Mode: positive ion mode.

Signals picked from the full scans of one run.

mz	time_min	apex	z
113.968	14.07	2.9e1	-
746.580	14.07	1.1e1	-
223.989	14.08	4.1e1	-
115.968	14.08	3.0e1	-
108.022	14.08	5.5e0	-
178.996	14.09	8.3e0	-
293.898	14.09	6.1e0	-
117.962	14.10	1.3e1	-
247.881	14.10	5.4e0	-
101.509	14.10	1.3e1	-
163.992	14.10	1.2e1	-
112.971	14.11	1.3e1	-
242.896	14.11	7.1e0	-
290.603	14.12	9.1e0	-
114.019	14.13	1.1e1	-
537.197	14.13	1.1e1	-
125.973	14.13	1.0e1	-
110.523	14.13	6.8e0	-
628.510	14.13	5.1e0	-
149.034	14.14	8.1e0	-
245.884	14.15	2.8e1	-
165.989	14.15	2.2e1	-
422.392	14.15	1.2e1	-
570.469	14.15	1.2e1	-
101.970	14.15	7.1e0	-
313.901	14.16	9.1e0	-
182.192	14.16	5.1e0	-
715.187	14.16	1.0e1	-
141.983	14.17	4.3e1	-
352.334	14.17	9.1e0	-
110.964	14.17	5.0e0	-
341.906	14.18	5.1e0	-
109.022	14.19	9.1e0	-
113.016	14.20	3.1e1	-
284.918	14.20	2.4e1	-
115.964	14.20	2.2e1	-
575.402	14.20	5.1e0	-
539.205	14.21	3.9e1	-
102.130	14.21	1.0e1	-
158.963	14.21	2.1e1	-
538.203	14.21	6.4e0	-
270.099	14.22	3.0e1	-
256.923	14.22	1.2e1	-
269.097	14.22	1.0e1	-
378.355	14.22	9.1e0	-
124.967	14.22	8.1e0	-
101.073	14.23	2.4e1	-
159.969	14.23	5.1e0	-
580.212	14.23	3.0e0	-
466.267	14.24	3.4e1	-
140.953	14.24	1.2e1	-
702.534	14.24	9.1e0	-
542.197	14.24	8.1e0	-
101.964	14.24	6.9e0	-
270.606	14.24	6.5e0	-
243.890	14.26	4.6e1	-
154.975	14.26	2.3e1	-
142.990	14.26	2.1e1	-
570.459	14.26	1.9e1	-
614.477	14.26	1.3e1	-
101.009	14.26	1.2e1	-
454.448	14.26	5.1e0	-
117.960	14.27	1.1e1	-
282.907	14.27	1.0e1	-
616.586	14.27	5.1e0	-
101.071	14.27	2.7e1	-
156.993	14.27	1.2e1	-
138.973	14.28	1.2e1	-
540.186	14.28	1.1e1	-
114.014	14.28	1.0e1	-
599.394	14.28	8.1e0	-
111.638	14.28	4.1e0	-
531.400	14.29	2.1e1	-
188.978	14.29	8.1e0	-
539.189	14.30	3.8e1	-
245.881	14.30	2.5e1	-
286.911	14.30	1.5e1	-
145.959	14.31	2.7e1	-
313.909	14.31	1.3e1	-
633.414	14.31	1.0e1	-
113.519	14.31	4.1e0	-
142.990	14.32	2.0e1	-
487.365	14.32	1.4e1	-
110.520	14.32	8.1e0	-
113.967	14.33	2.1e1	-
449.268	14.33	8.1e0	-
284.911	14.34	2.5e1	-
141.994	14.34	2.3e1	-
125.970	14.34	1.3e1	-
167.989	14.34	6.1e0	-
147.948	14.34	5.1e0	-
101.012	14.35	1.4e1	-
338.355	14.35	1.1e1	-
483.283	14.36	1.8e1	-
399.316	14.36	1.2e1	-
422.391	14.36	1.0e1	-
606.584	14.37	9.1e0	-
506.261	14.38	8.1e0	-
541.203	14.38	2.3e1	-
112.967	14.38	1.1e1	-
377.327	14.38	8.1e0	-
466.273	14.39	2.9e1	-
109.517	14.39	1.1e1	-
111.570	14.39	4.6e0	-
539.200	14.40	3.8e1	-
702.531	14.40	1.0e1	-
542.197	14.40	8.1e0	-
158.965	14.41	2.8e1	-
284.917	14.41	2.7e1	-
448.262	14.41	2.6e1	-
302.983	14.41	1.7e1	-
102.130	14.41	8.1e0	-
163.989	14.41	7.1e0	-
223.990	14.42	3.9e1	-
113.963	14.42	2.4e1	-
223.993	14.43	4.4e1	-
270.101	14.43	3.2e1	-
244.886	14.43	9.1e0	-
102.506	14.43	7.1e0	-
130.972	14.43	5.1e0	-
144.986	14.44	1.7e1	-
101.507	14.44	1.1e1	-
242.892	14.44	6.1e0	-
576.560	14.44	4.1e0	-
142.990	14.45	2.7e1	-
101.072	14.46	3.1e1	-
284.913	14.46	2.9e1	-
686.131	14.46	7.1e0	-
156.992	14.47	1.1e1	-
241.886	14.48	3.6e1	-
144.982	14.48	2.3e1	-
154.980	14.48	1.9e1	-
639.160	14.48	1.4e1	-
112.967	14.49	9.1e0	-
354.940	14.49	8.1e0	-
313.901	14.49	1.3e1	-
269.098	14.49	5.1e0	-
311.258	14.50	3.0e1	-
113.967	14.50	2.7e1	-
245.886	14.50	2.4e1	-
185.991	14.50	9.1e0	-
102.130	14.51	1.1e1	-
286.915	14.52	1.6e1	-
282.919	14.52	1.3e1	-
478.433	14.53	7.3e0	-
158.964	14.54	2.3e1	-
367.194	14.54	1.5e1	-
604.576	14.54	8.1e0	-
124.966	14.54	5.1e0	-
284.917	14.54	2.8e1	-
580.598	14.54	1.0e1	-
505.257	14.55	2.3e1	-
399.314	14.55	6.1e0	-
790.606	14.55	6.1e0	-
682.157	14.55	3.0e0	-
165.988	14.56	1.9e1	-
494.807	14.56	9.2e0	-
256.910	14.56	8.3e0	-
312.279	14.56	8.1e0	-
271.102	14.57	1.3e1	-
492.448	14.57	9.1e0	-
100.961	14.57	8.1e0	-
112.121	14.58	3.0e0	-
117.966	14.59	1.1e1	-
188.983	14.60	9.1e0	-
111.936	14.60	4.1e0	-
145.956	14.60	2.5e1	-
302.973	14.60	2.0e1	-
522.509	14.60	1.1e1	-
159.978	14.60	7.1e0	-
101.509	14.61	1.4e1	-
146.984	14.61	1.4e1	-
110.521	14.61	9.1e0	-
163.986	14.61	6.1e0	-
101.008	14.62	1.2e1	-
291.617	14.62	1.0e1	-
468.468	14.62	9.1e0	-
124.962	14.62	9.1e0	-
156.990	14.63	1.2e1	-
103.953	14.63	7.1e0	-
614.517	14.63	5.1e0	-
550.560	14.64	1.1e1	-
102.129	14.64	1.1e1	-
258.914	14.64	1.1e1	-
715.196	14.64	1.0e1	-
270.603	14.64	5.1e0	-
169.975	14.64	3.0e0	-
113.963	14.65	2.6e1	-
482.508	14.65	9.2e0	-
927.189	14.65	6.1e0	-
256.266	14.65	3.4e1	-
128.950	14.65	1.1e1	-
537.201	14.66	1.7e1	-
314.272	14.66	1.4e1	-
154.970	14.66	1.1e1	-
604.591	14.66	8.4e0	-
172.995	14.66	4.1e0	-
311.265	14.67	2.7e1	-
165.992	14.67	1.6e1	-
566.556	14.67	9.1e0	-
182.188	14.67	8.1e0	-
367.636	14.67	7.1e0	-
495.475	14.67	5.1e0	-
138.974	14.68	1.6e1	-
178.994	14.68	1.4e1	-
146.981	14.68	1.0e1	-
137.968	14.68	8.1e0	-
109.022	14.68	5.1e0	-
109.521	14.68	5.1e0	-
483.266	14.69	8.1e0	-
539.206	14.70	2.7e1	-
113.517	14.70	6.1e0	-
124.960	14.70	6.1e0	-
245.888	14.71	2.7e1	-
158.961	14.71	1.8e1	-
244.887	14.71	1.3e1	-
564.562	14.71	1.1e1	-
140.961	14.71	1.0e1	-
145.957	14.73	2.8e1	-
110.524	14.73	5.1e0	-
480.458	14.75	9.1e0	-
160.982	14.75	6.8e0	-
283.917	14.75	4.1e0	-
271.101	14.76	8.1e0	-
102.088	14.76	5.1e0	-
556.486	14.76	4.1e0	-
156.983	14.76	1.2e1	-
146.985	14.76	1.0e1	-
100.961	14.76	8.6e0	-
223.989	14.77	4.4e1	-
270.102	14.77	1.4e1	-
313.907	14.77	1.3e1	-
622.615	14.77	7.5e0	-
391.831	14.77	7.1e0	-
530.475	14.78	5.1e0	-
113.968	14.79	3.3e1	-
100.013	14.79	2.4e1	-
270.914	14.79	5.8e0	-
141.957	14.80	3.6e1	-
541.204	14.80	2.7e1	-
165.989	14.80	2.3e1	-
492.457	14.81	1.5e1	-
128.955	14.81	1.1e1	-
578.544	14.81	1.0e1	-
455.418	14.81	6.1e0	-
539.200	14.82	2.8e1	-
101.511	14.82	1.5e1	-
582.587	14.82	9.1e0	-
505.476	14.82	5.1e0	-
186.982	14.82	4.6e1	-
161.974	14.82	4.1e0	-
537.208	14.83	1.3e1	-
286.913	14.84	1.6e1	-
494.826	14.84	1.5e1	-
591.567	14.85	7.1e0	-
282.281	14.86	3.0e1	-
660.664	14.86	9.0e0	-
154.973	14.87	2.0e1	-
520.485	14.87	1.7e1	-
117.961	14.87	1.5e1	-
534.505	14.87	1.0e1	-
588.545	14.87	7.1e0	-
510.520	14.87	1.5e1	-
149.031	14.87	9.1e0	-
590.559	14.87	8.1e0	-
505.260	14.88	2.1e1	-
482.475	14.88	1.5e1	-
453.774	14.88	1.3e1	-
109.520	14.88	8.1e0	-
284.917	14.89	4.3e1	-
391.810	14.89	6.1e0	-
286.903	14.90	2.3e1	-
313.911	14.90	2.2e1	-
311.262	14.90	1.1e1	-
114.972	14.90	6.1e0	-
507.276	14.91	2.3e1	-
246.882	14.91	1.3e1	-
182.194	14.92	1.1e1	-
112.964	14.92	1.0e1	-
145.958	14.93	4.4e1	-
183.966	14.93	2.0e1	-
282.920	14.93	1.9e1	-
560.524	14.93	1.7e1	-
117.967	14.93	1.5e1	-
102.128	14.93	1.3e1	-
102.508	14.93	1.2e1	-
169.979	14.93	9.1e0	-
180.965	14.93	6.1e0	-
188.981	14.93	1.2e1	-
271.903	14.93	7.1e0	-
142.993	14.94	2.5e1	-
137.966	14.94	1.9e1	-
207.024	14.94	6.2e0	-
163.994	14.96	1.9e1	-
578.594	14.96	1.4e1	-
103.962	14.96	1.2e1	-
147.943	14.96	1.1e1	-
606.608	14.96	1.1e1	-
178.990	14.97	1.6e1	-
254.885	14.97	5.9e0	-
524.523	14.98	1.7e1	-
512.508	14.98	9.3e0	-
111.891	14.98	1.3e1	-
299.898	14.98	7.1e0	-
494.812	14.99	1.9e1	-
224.987	14.99	1.6e1	-
138.980	15.00	3.4e1	-
465.270	15.00	2.9e1	-
313.911	15.00	2.4e1	-
117.961	15.00	2.0e1	-
927.255	15.00	1.8e1	-
518.490	15.00	1.2e1	-
337.174	15.01	1.8e1	-
562.538	15.01	1.1e1	-
565.552	15.01	1.1e1	-
127.973	15.01	8.1e0	-
126.971	15.01	7.4e0	-
111.633	15.01	7.1e0	-
532.496	15.02	1.2e1	-
182.189	15.02	1.0e1	-
142.989	15.03	4.5e1	-
137.967	15.03	2.1e1	-
125.972	15.04	1.6e1	-
144.987	15.04	4.0e1	-
524.505	15.04	2.0e1	-
632.630	15.04	1.1e1	-
598.454	15.04	6.1e0	-
313.277	15.05	3.7e1	-
453.787	15.05	3.5e1	-
117.965	15.05	2.4e1	-
100.961	15.05	2.1e1	-
538.544	15.05	1.6e1	-
101.970	15.05	1.3e1	-
247.879	15.06	1.4e1	-
102.510	15.06	1.4e1	-
110.977	15.06	1.2e1	-
602.586	15.06	1.1e1	-
648.645	15.06	1.1e1	-
484.473	15.06	9.6e0	-
286.912	15.07	2.4e1	-
140.959	15.08	3.0e1	-
564.545	15.08	2.4e1	-
295.897	15.08	1.0e1	-
166.993	15.08	8.1e0	-
146.982	15.09	2.1e1	-
128.957	15.09	1.1e1	-
512.507	15.09	1.9e1	-
522.516	15.09	1.8e1	-
536.513	15.09	1.7e1	-
246.886	15.09	1.6e1	-
103.961	15.09	1.4e1	-
169.986	15.09	8.1e0	-
146.988	15.10	2.4e1	-
566.571	15.11	2.3e1	-
574.555	15.11	1.5e1	-
650.652	15.11	1.0e1	-
102.505	15.12	1.8e1	-
304.898	15.12	1.1e1	-
142.988	15.13	4.2e1	-
550.550	15.13	2.6e1	-
313.272	15.14	3.7e1	-
453.792	15.14	3.1e1	-
449.277	15.14	9.3e0	-
101.507	15.14	4.4e1	-
178.995	15.14	2.0e1	-
180.011	15.14	1.0e1	-
245.885	15.15	4.1e1	-
110.522	15.16	1.7e1	-
338.347	15.17	3.2e1	-
112.965	15.17	2.0e1	-
100.959	15.18	3.0e1	-
564.559	15.18	2.5e1	-
572.534	15.18	1.3e1	-
101.011	15.19	4.5e1	-
313.276	15.19	3.5e1	-
117.963	15.19	2.9e1	-
578.556	15.19	1.8e1	-
927.252	15.19	1.4e1	-
630.594	15.19	1.4e1	-
239.894	15.19	8.1e0	-
156.997	15.20	2.4e1	-
482.466	15.20	2.1e1	-
592.580	15.20	2.0e1	-
155.000	15.20	1.8e1	-
113.521	15.20	1.5e1	-
109.521	15.20	1.4e1	-
639.163	15.20	1.4e1	-
122.965	15.20	1.0e1	-
688.663	15.20	7.1e0	-
105.955	15.20	6.1e0	-
171.144	15.20	6.0e0	-
138.981	15.20	3.7e1	-
154.970	15.20	2.5e1	-
538.536	15.20	2.3e1	-
155.973	15.20	1.1e1	-
244.887	15.21	2.2e1	-
178.997	15.21	1.7e1	-
600.566	15.21	9.1e0	-
140.961	15.22	2.9e1	-
510.509	15.22	2.8e1	-
